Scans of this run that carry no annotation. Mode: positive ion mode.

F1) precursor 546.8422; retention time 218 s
89.058, 100; 133.085, 91; 177.112, 46; 221.136, 44; 166.090, 35; 232.130, 32; 545.284, 30; 199.125, 28; 144.077, 20; 188.105, 19; 265.162, 16; 210.113, 16; 254.142, 14; 243.152, 13; 287.179, 13; 87.042, 12; 513.271, 11; 546.850, 11; 175.096, 10; 538.342, 10; 538.829, 9; 276.154, 9; 131.063, 9; 430.306, 9; 90.061, 8; 412.290, 8; 266.168, 8; 117.090, 7

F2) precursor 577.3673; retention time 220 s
193.048, 100; 563.272, 43; 133.083, 38; 89.058, 33; 568.857, 30; 149.021, 29; 571.336, 29; 177.110, 20; 577.372, 19; 166.090, 16; 221.137, 13; 144.078, 10; 237.075, 10; 571.835, 10; 194.055, 9; 569.347, 9; 575.311, 9; 178.114, 7; 569.857, 7; 572.330, 7; 287.152, 6; 560.347, 6; 265.157, 6; 87.045, 5; 210.113, 5; 560.841, 5; 295.695, 5; 369.152, 5

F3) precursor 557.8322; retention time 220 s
89.058, 100; 133.085, 100; 177.111, 57; 199.125, 45; 243.151, 27; 221.138, 27; 102.067, 24; 87.041, 23; 557.828, 21; 155.099, 20; 166.088, 16; 555.206, 16; 353.215, 16; 547.336, 15; 298.167, 15; 124.080, 14; 265.164, 14; 232.130, 13; 90.062, 11; 549.822, 11; 164.105, 10; 239.169, 10; 549.337, 10; 188.101, 9; 546.864, 8; 131.068, 7; 175.102, 7; 542.243, 7

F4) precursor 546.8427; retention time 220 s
89.058, 100; 133.084, 60; 177.113, 43; 221.135, 24; 188.106, 16; 122.073, 16; 412.289, 15; 199.120, 13; 134.087, 11; 147.066, 11; 155.100, 11; 178.114, 10; 403.157, 10; 545.278, 10; 146.093, 9; 265.159, 9; 353.248, 9; 210.110, 9; 446.279, 9; 375.187, 8; 282.062, 8; 544.717, 8; 227.127, 8; 411.042, 8; 450.252, 8; 534.850, 8; 103.041, 7; 371.226, 7

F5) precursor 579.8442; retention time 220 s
193.048, 100; 579.844, 62; 563.271, 50; 133.085, 49; 89.058, 36; 571.333, 35; 571.833, 23; 177.111, 21; 149.023, 19; 210.115, 18; 254.142, 15; 568.852, 14; 577.374, 13; 194.049, 12; 569.351, 12; 221.140, 11; 564.275, 11; 577.879, 10; 560.339, 9; 298.168, 9; 325.125, 8; 144.076, 8; 237.077, 8; 464.278, 8; 166.090, 7; 232.131, 7; 281.096, 7; 265.161, 5

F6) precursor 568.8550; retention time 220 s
89.058, 100; 133.084, 86; 177.111, 67; 210.116, 49; 567.299, 32; 199.125, 27; 221.134, 27; 188.100, 25; 243.149, 25; 232.131, 18; 560.853, 16; 87.042, 15; 166.091, 15; 309.189, 14; 144.075, 14; 568.862, 14; 80.055, 13; 155.098, 12; 146.092, 11; 265.164, 11; 538.342, 11; 81.031, 9; 566.276, 9; 131.070, 9; 371.234, 9; 254.146, 8; 353.219, 8; 548.344, 8

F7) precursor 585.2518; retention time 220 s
585.252, 100; 582.323, 54; 582.822, 37; 583.327, 11; 177.118, 2; 193.047, 2; 367.098, 2; 583.019, 2; 122.067, 2; 582.224, 2; 167.095, 2; 381.079, 2; 544.735, 2; 418.084, 2; 241.112, 2; 522.281, 2; 582.401, 2; 124.088, 1; 195.057, 1; 471.988, 1; 134.091, 1; 301.123, 1; 408.040, 1; 526.775, 1; 222.146, 1; 543.975, 1; 89.042, 1; 265.167, 1

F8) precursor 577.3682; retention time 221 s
193.047, 100; 133.085, 50; 89.058, 50; 568.853, 46; 177.110, 39; 577.367, 32; 571.334, 30; 149.020, 25; 569.363, 22; 194.053, 18; 569.850, 14; 166.086, 13; 575.315, 12; 117.089, 11; 210.122, 10; 243.115, 10; 563.287, 10; 188.102, 10; 325.127, 9; 563.270, 9; 295.691, 9; 232.131, 9; 237.072, 8; 406.118, 8; 480.284, 8; 564.285, 7; 283.127, 6; 175.088, 6

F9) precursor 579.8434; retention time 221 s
133.084, 100; 193.047, 83; 89.057, 70; 177.109, 60; 579.850, 39; 571.334, 35; 563.278, 35; 221.137, 20; 149.022, 19; 464.284, 19; 210.118, 17; 102.066, 15; 309.194, 14; 87.044, 12; 564.274, 12; 254.141, 11; 80.053, 11; 243.149, 11; 571.832, 10; 568.852, 9; 577.871, 9; 155.096, 9; 577.362, 9; 195.052, 9; 465.284, 9; 569.363, 9; 103.037, 8; 188.111, 8

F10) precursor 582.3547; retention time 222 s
133.084, 100; 89.058, 75; 177.110, 73; 221.134, 24; 243.150, 21; 193.048, 21; 155.097, 18; 265.166, 14; 580.297, 14; 571.330, 12; 464.287, 11; 563.269, 10; 579.834, 10; 80.053, 10; 87.042, 9; 580.332, 8; 124.079, 8; 276.151, 7; 575.858, 7; 146.092, 7; 149.032, 7; 309.184, 6; 168.110, 6; 102.065, 6; 210.116, 6; 579.327, 6; 195.118, 5; 175.096, 5

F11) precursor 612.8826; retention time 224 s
133.084, 100; 89.059, 85; 177.111, 68; 243.149, 43; 611.327, 41; 166.087, 23; 221.137, 22; 210.115, 20; 232.127, 19; 612.887, 17; 604.379, 17; 254.142, 16; 317.705, 15; 199.124, 12; 124.080, 11; 123.077, 11; 178.115, 10; 265.165, 10; 155.094, 10; 144.079, 10; 154.010, 9; 604.876, 9; 90.062, 8; 397.210, 8; 593.357, 8; 134.089, 8; 402.193, 8; 131.075, 8

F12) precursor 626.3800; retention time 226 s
623.032, 100; 89.058, 49; 133.085, 43; 624.033, 35; 177.111, 28; 221.140, 24; 199.124, 19; 623.875, 15; 193.049, 12; 265.168, 11; 624.316, 11; 559.018, 10; 622.960, 10; 155.097, 10; 243.150, 9; 526.254, 9; 541.002, 8; 624.875, 8; 80.052, 8; 124.083, 8; 615.357, 8; 615.870, 7; 544.262, 6; 87.042, 6; 504.265, 6; 144.075, 6; 227.927, 6; 164.955, 5

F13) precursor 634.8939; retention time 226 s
89.059, 100; 133.084, 90; 177.111, 74; 221.134, 26; 122.069, 23; 521.242, 23; 254.142, 20; 538.248, 19; 155.099, 18; 131.072, 17; 232.126, 17; 144.082, 16; 210.117, 16; 539.249, 15; 243.157, 14; 230.151, 14; 239.144, 14; 166.090, 13; 193.045, 13; 124.031, 12; 371.219, 12; 633.327, 12; 188.101, 12; 613.346, 11; 199.124, 11; 632.869, 10; 520.240, 10; 134.089, 10

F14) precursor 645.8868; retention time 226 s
645.888, 100; 637.375, 66; 89.058, 58; 133.085, 55; 643.410, 43; 643.915, 40; 177.109, 37; 265.166, 29; 90.062, 25; 221.136, 24; 232.132, 20; 634.897, 19; 254.139, 18; 637.882, 18; 298.160, 17; 635.387, 17; 638.375, 16; 643.256, 15; 166.087, 14; 635.909, 14; 643.280, 14; 644.284, 12; 193.045, 12; 339.721, 12; 644.003, 12; 584.855, 9; 637.297, 9; 243.146, 8

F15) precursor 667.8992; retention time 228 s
667.903, 100; 193.048, 54; 177.111, 42; 133.083, 39; 665.417, 39; 651.322, 37; 656.906, 35; 659.383, 30; 89.059, 29; 659.884, 25; 665.921, 23; 657.406, 20; 221.135, 14; 166.088, 13; 149.020, 11; 144.075, 11; 295.688, 11; 188.099, 11; 87.041, 10; 254.146, 9; 478.656, 9; 386.224, 8; 327.202, 8; 212.132, 8; 568.850, 7; 237.072, 6; 325.126, 6; 161.116, 6

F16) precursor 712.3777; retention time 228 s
193.048, 100; 712.382, 50; 149.025, 13; 695.345, 12; 133.085, 8; 402.188, 8; 237.077, 6; 696.360, 5; 538.245, 5; 369.159, 5; 195.053, 5; 87.041, 4; 134.087, 4; 194.054, 4; 265.163, 4; 684.360, 4; 177.115, 3; 325.132, 3; 546.191, 3; 238.081, 3; 281.104, 3; 358.022, 3; 191.121, 3; 557.073, 3; 710.148, 3; 416.257, 3; 362.124, 3; 223.149, 3

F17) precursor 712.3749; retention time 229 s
193.048, 100; 712.382, 69; 89.058, 20; 695.360, 14; 194.050, 13; 133.083, 12; 149.026, 10; 237.075, 8; 696.347, 6; 520.241, 5; 177.105, 5; 384.167, 5; 424.168, 4; 271.145, 4; 347.002, 4; 614.233, 4; 255.089, 4; 481.172, 4; 539.256, 4; 271.736, 4; 441.681, 4; 175.020, 4; 435.283, 3; 446.194, 3; 88.047, 3; 703.242, 3; 371.051, 3; 130.995, 3

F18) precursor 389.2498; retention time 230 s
389.249, 100; 167.083, 24; 168.087, 7; 256.168, 6; 165.073, 3; 387.227, 3; 164.057, 2; 322.218, 2; 338.088, 2; 123.080, 2; 191.144, 2; 97.105, 2; 348.031, 2; 123.118, 1; 263.107, 1; 211.087, 1; 174.132, 1; 337.216, 1; 206.062, 1; 213.101, 1; 273.056, 1; 152.057, 1; 153.067, 1; 159.115, 1; 255.016, 1; 384.727, 1; 125.003, 1; 317.201, 1

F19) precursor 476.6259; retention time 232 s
133.084, 100; 89.058, 92; 177.110, 79; 155.098, 28; 221.137, 23; 124.081, 22; 102.067, 17; 166.088, 17; 199.124, 16; 80.055, 13; 400.162, 13; 168.108, 12; 144.075, 10; 131.070, 10; 243.146, 10; 241.136, 9; 146.093, 9; 219.120, 8; 382.156, 8; 190.122, 8; 299.146, 8; 117.087, 8; 122.069, 7; 161.074, 7; 87.043, 6; 265.160, 6; 466.725, 6; 257.819, 6

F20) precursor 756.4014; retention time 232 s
193.047, 100; 756.394, 60; 194.051, 27; 739.378, 26; 149.022, 22; 237.073, 18; 89.062, 14; 244.077, 14; 281.113, 14; 133.081, 12; 739.308, 12; 166.085, 12; 709.232, 12; 735.455, 11; 577.631, 11; 195.056, 10; 448.321, 10; 754.318, 10; 124.085, 10; 259.059, 10; 486.252, 10; 551.591, 10; 183.084, 9; 315.176, 9; 516.201, 9; 183.115, 9; 453.715, 9; 658.348, 9

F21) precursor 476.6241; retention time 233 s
133.084, 100; 89.057, 89; 124.081, 52; 155.097, 47; 177.109, 43; 199.122, 32; 80.055, 24; 175.097, 16; 400.161, 16; 134.062, 15; 102.065, 14; 134.089, 14; 392.167, 14; 87.042, 13; 144.079, 12; 163.101, 12; 166.089, 12; 470.517, 12; 79.051, 12; 181.094, 12; 151.064, 11; 131.064, 11; 316.657, 11; 234.073, 10; 243.154, 10; 210.124, 10; 84.080, 10; 375.202, 10

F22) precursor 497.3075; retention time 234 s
133.086, 100; 89.058, 84; 177.112, 46; 124.079, 41; 155.099, 25; 144.076, 21; 102.067, 21; 199.124, 20; 80.054, 18; 221.134, 15; 87.042, 14; 265.157, 13; 200.126, 11; 166.091, 10; 225.082, 9; 301.111, 9; 232.123, 9; 143.065, 9; 481.269, 8; 283.113, 7; 403.197, 7; 482.263, 7; 430.186, 7; 478.270, 7; 251.079, 7; 122.076, 7; 210.118, 7; 315.161, 7

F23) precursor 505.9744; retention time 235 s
133.084, 100; 89.058, 60; 424.161, 28; 177.112, 22; 124.079, 19; 155.098, 19; 80.054, 16; 221.139, 14; 175.098, 13; 87.041, 12; 134.088, 9; 188.101, 9; 299.119, 8; 199.117, 8; 217.106, 6; 247.807, 6; 195.096, 6; 210.117, 6; 353.213, 5; 236.076, 5; 256.162, 5; 137.064, 5; 277.165, 5; 425.166, 5; 222.147, 4; 173.104, 4; 312.183, 4; 88.045, 4

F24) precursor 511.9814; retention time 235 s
133.084, 100; 89.058, 76; 414.299, 71; 462.270, 51; 177.111, 46; 126.022, 23; 221.136, 23; 102.066, 21; 155.099, 20; 144.076, 19; 146.092, 17; 147.118, 17; 124.077, 17; 506.318, 16; 95.085, 16; 337.257, 15; 209.130, 15; 415.296, 14; 208.060, 14; 87.042, 13; 199.148, 13; 188.104, 12; 166.092, 11; 90.061, 11; 147.078, 11; 509.711, 11; 419.225, 11; 265.166, 10

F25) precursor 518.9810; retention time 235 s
462.266, 100; 463.267, 36; 480.277, 28; 126.021, 23; 337.253, 21; 89.059, 18; 133.084, 18; 177.112, 16; 464.273, 12; 188.104, 11; 319.243, 11; 481.288, 10; 208.062, 8; 185.130, 8; 227.176, 8; 498.287, 8; 144.075, 8; 227.143, 7; 209.131, 7; 213.169, 7; 499.300, 6; 199.145, 5; 171.112, 5; 482.274, 5; 145.098, 5; 169.102, 4; 338.251, 4; 228.147, 4

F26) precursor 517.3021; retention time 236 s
462.267, 100; 337.251, 37; 480.279, 31; 463.267, 25; 126.019, 20; 464.267, 12; 227.140, 11; 498.284, 11; 208.063, 11; 133.084, 10; 319.241, 10; 481.281, 9; 213.163, 8; 338.254, 8; 199.145, 7; 89.058, 6; 145.100, 6; 183.117, 6; 241.195, 6; 499.292, 5; 185.133, 5; 157.100, 5; 131.084, 5; 225.159, 5; 320.240, 4; 159.114, 4; 211.145, 4; 209.133, 4

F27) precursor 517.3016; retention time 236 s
462.267, 100; 337.251, 32; 463.270, 31; 480.278, 24; 126.020, 16; 208.062, 13; 227.141, 11; 498.288, 10; 319.241, 9; 199.149, 9; 133.084, 7; 481.278, 7; 464.265, 7; 227.179, 7; 213.162, 6; 209.132, 6; 338.256, 6; 211.145, 5; 157.099, 4; 171.115, 4; 89.058, 3; 159.116, 3; 465.266, 3; 241.159, 3; 177.110, 3; 223.149, 3; 185.130, 3; 482.276, 3

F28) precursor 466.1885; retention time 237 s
466.189, 100; 299.139, 34; 122.070, 24; 427.152, 10; 428.159, 9; 123.079, 9; 300.145, 9; 225.100, 8; 283.115, 8; 239.113, 6; 412.288, 5; 457.182, 5; 126.023, 5; 256.113, 5; 327.130, 5; 124.085, 4; 464.279, 4; 285.125, 4; 199.089, 4; 249.140, 4; 223.102, 3; 457.698, 3; 281.096, 3; 284.107, 3; 326.124, 3; 282.123, 3; 186.137, 3; 253.111, 3

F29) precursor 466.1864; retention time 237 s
466.186, 100; 299.136, 27; 122.070, 12; 239.118, 8; 123.075, 8; 327.135, 7; 124.085, 6; 427.147, 6; 457.180, 6; 205.097, 6; 283.117, 5; 300.136, 5; 89.058, 5; 110.071, 4; 271.142, 4; 198.115, 4; 428.150, 4; 284.119, 4; 253.129, 4; 272.146, 3; 326.135, 3; 383.150, 3; 341.274, 3; 209.108, 3; 429.159, 3; 240.126, 3; 263.148, 3; 329.141, 3

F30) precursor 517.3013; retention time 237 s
462.268, 100; 463.270, 35; 337.251, 31; 480.277, 30; 319.241, 13; 227.142, 13; 126.021, 13; 338.254, 12; 208.063, 10; 498.288, 9; 213.163, 8; 199.146, 7; 481.277, 7; 209.133, 7; 464.264, 6; 211.145, 5; 133.083, 4; 183.114, 4; 159.118, 4; 185.129, 4; 227.178, 4; 239.177, 4; 225.161, 4; 241.194, 4; 295.242, 4; 499.292, 3; 243.176, 3; 89.058, 3

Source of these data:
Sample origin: Homo sapiens
Acquired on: maXis
Study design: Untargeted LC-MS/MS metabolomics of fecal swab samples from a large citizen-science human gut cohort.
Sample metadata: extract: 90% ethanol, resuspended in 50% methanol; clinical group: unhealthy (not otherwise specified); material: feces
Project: AmericanGut3K dataset
Tags: Fecal
